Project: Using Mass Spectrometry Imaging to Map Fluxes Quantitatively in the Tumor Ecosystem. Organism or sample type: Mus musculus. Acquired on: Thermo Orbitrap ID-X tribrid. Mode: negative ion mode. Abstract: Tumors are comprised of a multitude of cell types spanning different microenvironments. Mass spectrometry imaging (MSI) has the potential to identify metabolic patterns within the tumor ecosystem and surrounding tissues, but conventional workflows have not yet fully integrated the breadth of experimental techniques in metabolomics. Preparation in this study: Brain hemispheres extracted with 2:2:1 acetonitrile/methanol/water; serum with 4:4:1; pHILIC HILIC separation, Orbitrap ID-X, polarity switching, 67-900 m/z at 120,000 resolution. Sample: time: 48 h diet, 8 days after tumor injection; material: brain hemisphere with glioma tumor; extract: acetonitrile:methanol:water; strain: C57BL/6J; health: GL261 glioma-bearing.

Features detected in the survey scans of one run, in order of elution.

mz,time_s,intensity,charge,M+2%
234.150,50,2.5e4,-,-
253.145,50,2.5e4,-,-
219.175,50,2.3e4,-,-
327.135,50,2.1e4,-,-
277.166,50,2.1e4,-,-
201.150,50,1.9e4,-,-
281.176,50,1.5e4,-,-
96.977,50,1.4e4,-,-
251.165,50,1.3e4,-,-
187.097,51,3.9e4,-,-
285.207,51,3.0e4,-,-
239.060,51,2.3e4,-,-
197.118,51,1.7e4,-,-
164.072,51,1.4e4,-,-
245.140,51,1.4e4,-,-
127.113,51,1.2e4,-,-
153.092,53,2.9e4,-,-
223.134,53,2.0e4,-,-
160.106,53,1.9e4,-,-
92.034,53,1.8e4,-,-
188.075,53,1.8e4,-,-
413.197,53,1.6e4,-,-
101.061,53,1.6e4,-,-
215.092,53,1.5e4,-,-
199.061,53,1.4e4,-,-
238.596,53,1.3e4,-,-
255.114,53,1.2e4,-,-
225.113,53,1.2e4,-,-
243.124,53,1.2e4,-,-
77.970,53,9.0e3,-,-
178.051,55,3.9e4,-,-
172.106,55,3.8e4,-,-
212.075,55,3.7e4,-,-
112.052,55,3.0e4,-,-
165.041,55,2.9e4,-,-
115.075,55,2.8e4,-,-
127.076,55,2.6e4,-,-
126.905,55,2.5e4,-,-
213.113,55,2.4e4,-,-
500.278,55,2.2e4,1,-
226.181,55,2.0e4,-,-
173.081,55,1.9e4,-,-
125.097,55,1.8e4,-,-
155.071,55,1.7e4,-,-
217.108,55,1.6e4,-,-
241.108,55,1.5e4,-,-
154.087,55,1.4e4,-,-
193.087,55,1.2e4,-,-
205.108,55,1.1e4,-,-
93.034,55,1.1e4,-,-
599.320,55,9.6e3,-,-
789.577,55,9.5e3,-,-
828.598,55,8.5e3,-,-
162.982,55,7.9e3,-,-
219.124,55,6.3e3,-,-
199.098,56,3.2e4,-,-
172.098,56,3.1e4,-,-
228.161,56,3.0e4,-,-
192.067,56,2.7e4,-,-
101.024,56,2.4e4,-,-
130.059,56,2.2e4,-,-
68.996,56,2.2e4,-,-
129.055,56,2.1e4,-,-
211.098,56,1.7e4,-,-
170.082,56,1.4e4,-,-
129.019,56,1.4e4,-,-
75.962,56,1.4e4,-,-
527.289,56,1.1e4,-,-
99.045,56,9.5e3,-,-
95.980,58,1.8e4,-,-
774.545,58,1.8e4,-,-
143.070,58,1.7e4,-,-
163.040,58,1.5e4,-,-
139.076,58,1.4e4,-,-
462.299,58,1.2e4,-,-
210.077,58,1.0e4,-,-
201.077,58,1.0e4,-,-
140.986,58,5.8e3,-,-
80.965,58,4.7e3,-,-
203.112,60,3.8e4,-,-
137.024,60,3.8e4,-,-
238.072,60,3.3e4,-,-
214.145,60,3.2e4,-,-
345.207,60,2.8e4,1,-
480.310,60,2.6e4,-,-
582.341,60,2.5e4,1,-
91.021,60,2.4e4,-,-
483.759,60,2.2e4,2,-
171.012,60,2.1e4,-,-
130.087,60,1.8e4,-,-
175.088,60,1.8e4,-,-
587.367,60,1.7e4,1,-
151.076,60,1.6e4,-,-
478.294,60,1.3e4,-,-
568.365,60,1.3e4,-,-
540.331,60,1.2e4,1,-
483.116,60,1.0e4,-,-
113.061,60,9.9e3,-,-
436.283,60,9.0e3,-,-
604.326,60,8.5e3,-,-
469.743,60,7.8e3,-,-
123.081,60,7.7e3,-,-
771.931,60,6.7e3,-,-
191.092,60,5.6e3,-,-
239.140,60,5.0e3,-,-
102.056,60,4.3e3,-,-
187.095,61,3.8e4,-,-
181.992,61,3.4e4,-,-
119.050,61,2.6e4,-,-
207.086,61,2.5e4,-,-
115.040,61,2.0e4,-,-
135.045,61,2.0e4,-,-
180.034,61,1.9e4,-,-
562.344,61,1.4e4,-,-
468.239,61,1.3e4,-,-
452.278,61,1.2e4,-,-
569.369,61,1.1e4,-,-
565.355,61,1.1e4,-,-
409.236,61,1.1e4,-,-
848.603,61,1.0e4,-,-
563.349,61,9.3e3,-,-
164.035,61,9.2e3,-,-
567.361,61,9.2e3,-,-
347.222,61,8.5e3,-,-
137.061,61,5.9e3,-,-
138.020,61,5.4e3,-,-
543.340,61,5.0e3,-,-
776.554,61,4.2e3,-,-
171.066,63,3.7e4,-,-
158.082,63,3.5e4,-,-
161.082,63,3.2e4,-,-
237.134,63,2.4e4,-,-
93.001,63,2.4e4,-,-
159.066,63,1.9e4,-,-
189.077,63,1.6e4,-,-
87.045,63,1.4e4,-,-
114.936,63,1.3e4,-,-
227.093,63,1.2e4,-,-
187.061,63,1.1e4,-,-
117.055,63,9.4e3,-,-
123.902,63,8.2e3,-,-
132.929,63,7.7e3,-,-
151.040,63,7.2e3,-,-
198.041,63,7.0e3,-,-
167.071,63,6.8e3,-,-
127.040,63,6.1e3,-,-
99.009,63,5.3e3,-,-
161.046,63,4.8e3,-,-
85.030,65,3.9e4,-,-
125.900,65,3.7e4,-,-
83.025,65,3.4e4,-,-
203.092,65,2.5e4,-,-
125.899,65,2.3e4,-,-
125.024,65,2.2e4,-,-
73.030,65,2.0e4,-,-
130.931,65,1.9e4,-,-
191.057,65,1.7e4,-,-
175.061,65,1.6e4,-,-
88.040,65,1.4e4,-,-
134.047,65,1.0e4,-,-
99.926,65,1.0e4,-,-
173.046,65,8.9e3,-,-
157.051,65,8.9e3,-,-
155.002,65,8.1e3,-,-
98.025,65,7.0e3,-,-
117.019,65,6.1e3,-,-
107.934,65,5.9e3,-,-
181.051,66,1.6e4,-,-
169.098,66,1.3e4,-,-
202.061,66,1.2e4,-,-
212.835,66,9.2e3,-,-
96.970,66,8.2e3,-,-
214.833,66,7.9e3,-,-
217.083,66,5.5e3,-,-
220.093,66,4.9e3,-,-
116.934,66,3.8e3,-,-
835.536,68,1.3e4,1,26
790.543,68,1.1e4,-,-
172.958,68,1.0e4,-,-
186.046,68,8.3e3,-,-
189.056,68,6.4e3,-,-
270.976,68,6.0e3,-,-
187.049,68,5.2e3,-,-
772.533,68,4.7e3,-,-
129.039,68,4.6e3,-,-
190.083,68,4.6e3,-,-
805.583,68,3.7e3,-,-
130.042,68,3.5e3,-,-
885.544,68,2.8e3,-,-
763.515,68,2.2e3,-,-
778.555,68,2.2e3,1,-
94.039,68,2.2e3,-,-
194.906,70,2.6e4,-,-
154.947,70,1.5e4,-,-
842.559,70,5.1e3,1,-
170.997,70,3.3e3,-,-
195.906,70,3.3e3,-,-
157.123,72,3.3e4,-,-
235.954,72,5.5e3,-,-
747.520,72,3.9e3,-,-
849.608,72,2.8e3,1,-
778.565,72,2.7e3,1,-
764.517,72,2.2e3,-,-
869.569,72,2.0e3,-,-
830.598,72,1.8e3,-,-
87.008,74,7.6e3,-,-
143.035,74,3.1e3,-,-
113.061,74,2.7e3,-,-
788.547,74,2.3e3,-,-
189.004,74,2.2e3,-,-
806.587,74,1.9e3,-,-
108.996,76,2.7e4,-,-
143.108,76,5.3e3,-,-
134.895,76,3.6e3,-,-
98.025,76,3.3e3,-,-
130.087,76,3.2e3,-,-
125.024,76,2.8e3,-,-
794.559,78,9.9e3,1,-
746.516,78,7.7e3,-,-
766.542,78,6.7e3,1,-
77.970,78,6.2e3,-,-
791.546,78,5.5e3,-,-
823.585,78,5.2e3,-,-
72.993,78,2.1e3,-,-
847.581,78,2.0e3,-,-
832.604,78,1.9e3,-,-
762.510,79,4.1e3,-,-
79.030,79,2.8e3,-,-
846.577,79,2.0e3,-,-
848.594,81,4.8e3,-,-
722.515,81,3.3e3,1,-
775.552,81,2.8e3,-,-
765.523,81,2.2e3,-,-
115.040,81,2.1e3,-,-
108.996,83,3.3e4,-,-
820.574,83,2.6e4,1,-
96.977,83,1.4e4,-,-
93.001,83,8.3e3,-,-
272.884,83,3.5e3,-,-
866.559,83,3.4e3,-,-
824.588,83,3.2e3,-,-
73.029,83,2.4e3,-,-
336.898,83,2.3e3,-,-
129.019,85,2.8e4,1,-
112.985,85,2.6e4,-,-
91.029,85,5.9e3,-,-
845.570,85,2.7e3,-,-
148.040,85,2.4e3,-,-
71.014,87,4.7e3,-,-
109.041,87,4.5e3,-,-
762.510,87,3.5e3,1,-
134.894,87,3.2e3,-,-
93.019,87,1.8e3,-,-
100.933,89,2.6e3,-,-
79.030,91,9.9e3,-,-
117.929,91,6.1e3,-,-
870.579,91,2.7e3,1,-
99.926,93,2.3e4,-,-
101.061,93,7.0e3,-,-
93.019,93,4.5e3,-,-
849.609,93,2.1e3,-,-
93.001,95,2.2e4,-,-
100.934,95,8.3e3,-,-
794.549,95,7.2e3,1,-
750.548,95,4.0e3,-,-
824.578,95,2.1e3,-,-
91.021,96,1.6e4,-,-
75.962,96,1.2e4,-,-
114.934,96,6.9e3,-,-
130.944,96,6.3e3,-,-
791.537,96,4.3e3,-,-
92.025,96,3.5e3,-,-
118.927,96,3.4e3,-,-
90.019,96,3.2e3,-,-
837.544,96,1.9e3,-,-
117.929,98,1.9e4,-,-
820.565,98,1.6e4,-,-
791.596,98,4.0e3,1,-
822.582,98,3.7e3,-,-
142.014,98,3.6e3,-,-
748.532,98,2.0e3,-,-
772.532,98,1.9e3,-,-
198.954,100,6.0e3,-,-
166.052,100,4.3e3,-,-
150.056,100,4.0e3,-,-
258.921,100,3.2e3,-,-
147.066,100,3.1e3,-,-
178.051,100,2.8e3,-,-
112.050,100,2.7e3,-,-
722.508,100,2.2e3,-,-
599.320,100,1.8e3,-,-
141.007,102,4.0e3,-,-
78.959,102,3.5e3,-,-
100.926,102,3.5e3,-,-
276.932,102,2.8e3,-,-
233.013,102,2.6e3,-,-
663.567,102,2.0e3,-,-
96.009,102,2.0e3,-,-
114.934,104,1.1e4,-,-
134.047,104,6.1e3,-,-
123.902,104,5.3e3,-,-
133.992,104,4.5e3,-,-
236.024,104,4.1e3,-,-
93.009,104,3.1e3,-,-
142.014,104,3.0e3,-,-
87.004,104,3.0e3,-,-
68.996,104,2.7e3,-,-
99.020,104,2.4e3,-,-
464.315,104,2.4e3,-,-
112.052,106,2.7e4,1,-
117.929,106,2.5e4,1,-
210.008,106,1.1e4,-,-
128.035,106,7.6e3,-,-
150.056,106,7.4e3,-,-
151.040,106,7.2e3,-,-
101.024,106,7.0e3,-,-
118.927,106,6.2e3,-,-
181.050,106,3.8e3,-,-
325.185,106,3.5e3,-,-
105.936,106,2.9e3,-,-
462.300,106,2.8e3,1,-
145.050,106,2.4e3,-,-
836.539,106,2.3e3,-,-
97.931,106,2.1e3,-,-
90.010,106,2.1e3,-,-
237.125,108,3.4e4,1,-
83.024,108,1.7e4,-,-
559.336,108,1.6e4,1,22
480.310,108,1.5e4,1,-
190.054,108,1.4e4,-,-
114.936,108,1.1e4,-,-
584.357,108,9.7e3,-,-
114.934,108,9.2e3,-,-
145.014,108,8.8e3,-,-
452.279,108,7.8e3,-,-
558.330,108,6.4e3,-,-
524.278,108,6.3e3,1,-
288.779,108,5.8e3,-,-
159.066,108,5.0e3,-,-
311.169,108,4.6e3,-,-
562.346,108,4.3e3,-,-
478.295,108,4.2e3,-,-
129.055,108,4.1e3,-,-
587.368,108,3.8e3,1,-
168.030,108,3.7e3,-,-
188.092,108,3.6e3,-,-
125.900,108,3.6e3,-,-
565.353,108,3.6e3,-,-
570.371,108,3.5e3,-,-
241.996,108,3.4e3,-,-
586.365,108,3.1e3,-,-
586.360,108,2.9e3,-,-
96.970,108,2.9e3,-,-
566.361,108,2.6e3,-,-
167.058,108,2.3e3,-,-
195.906,108,2.1e3,-,-
762.500,108,2.0e3,-,-
842.547,108,2.0e3,-,-
297.153,108,1.8e3,-,-
556.327,109,2.3e4,-,-
469.101,109,2.2e4,1,-
634.155,109,2.1e4,-,-
313.120,109,1.4e4,-,-
123.902,109,6.4e3,-,-
475.122,109,4.2e3,-,-
409.236,109,3.1e3,-,-
178.051,109,2.7e3,-,-
162.982,109,2.3e3,-,-
175.061,109,1.9e3,-,-
71.014,111,2.7e4,-,-
132.012,111,2.7e4,-,-
122.044,111,2.7e4,1,-
133.050,111,2.4e4,-,-
72.993,111,2.2e4,-,-
85.029,111,2.2e4,-,-
75.009,111,2.0e4,-,-
325.578,111,1.8e4,-,-
187.098,111,1.8e4,-,-
122.976,111,1.6e4,-,-
130.022,111,1.5e4,-,-
131.035,111,1.4e4,-,-
147.066,111,1.3e4,-,-
159.030,111,1.1e4,-,-
83.014,111,9.6e3,-,-
120.996,111,9.5e3,-,-
113.024,111,9.5e3,-,-
79.957,111,9.1e3,-,-
189.113,111,8.5e3,-,-
98.025,111,8.5e3,-,-
135.050,111,7.8e3,-,-
143.035,111,7.5e3,-,-
74.991,111,7.5e3,-,-
142.051,111,7.4e3,-,-
198.041,111,7.2e3,-,-
173.082,111,7.0e3,-,-
177.040,111,6.7e3,-,-
141.019,111,6.6e3,-,-
127.003,111,6.1e3,-,-
161.082,111,5.9e3,-,-
136.054,111,5.5e3,-,-
